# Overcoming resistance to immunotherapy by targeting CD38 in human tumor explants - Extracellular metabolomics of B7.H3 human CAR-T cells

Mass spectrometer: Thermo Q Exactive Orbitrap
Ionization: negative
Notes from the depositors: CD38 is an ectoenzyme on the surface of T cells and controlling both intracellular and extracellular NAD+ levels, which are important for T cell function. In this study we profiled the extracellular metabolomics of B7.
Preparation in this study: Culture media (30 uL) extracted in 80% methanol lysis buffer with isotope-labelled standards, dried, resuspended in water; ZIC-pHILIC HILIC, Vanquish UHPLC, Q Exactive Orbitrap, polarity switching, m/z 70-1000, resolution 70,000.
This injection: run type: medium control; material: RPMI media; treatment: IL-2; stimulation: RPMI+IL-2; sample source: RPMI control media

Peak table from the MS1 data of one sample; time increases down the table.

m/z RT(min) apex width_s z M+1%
123.056 5.43 3.3e5 32 - -
171.067 5.43 3.3e5 7 - -
189.078 5.43 3.3e5 8 - -
125.036 5.43 3.3e5 10 - -
157.051 5.43 3.1e5 9 - -
150.067 5.43 3.0e5 6 - -
154.062 5.43 2.8e5 8 - -
139.051 5.43 2.4e5 17 - -
97.040 5.43 2.4e5 9 - -
82.041 5.43 2.4e5 14 - -
90.010 5.43 2.2e5 10 - -
207.077 5.43 2.2e5 21 - -
116.035 5.43 2.1e5 18 - -
92.025 5.43 2.0e5 7 - -
302.056 5.45 2.2e6 9 - -
257.030 5.45 7.8e5 40 - -
111.008 5.45 6.8e5 17 - -
91.022 5.45 4.5e5 5 - -
173.026 5.45 3.7e5 14 - -
130.076 5.45 3.5e5 11 - -
243.050 5.45 2.9e5 15 - -
413.084 5.45 2.5e5 44 - -
210.025 5.45 2.4e5 13 - -
328.980 5.47 1.8e6 15 - -
216.087 5.47 1.2e6 47 1 13
130.126 5.47 1.0e6 10 - -
278.124 5.47 8.3e5 13 - -
130.104 5.47 7.6e5 13 - -
302.068 5.47 6.1e5 10 1 23
99.009 5.47 4.3e5 17 - -
169.098 5.47 3.9e5 263 - -
130.099 5.47 3.8e5 8 - -
265.057 5.47 2.5e5 30 - -
226.075 5.47 2.3e5 14 - -
246.954 5.47 2.0e5 10 - -
250.007 5.49 9.2e5 15 - -
130.103 5.49 6.8e5 10 - -
158.082 5.49 6.5e5 23 - -
130.096 5.49 5.9e5 15 - -
327.984 5.49 5.0e5 15 - -
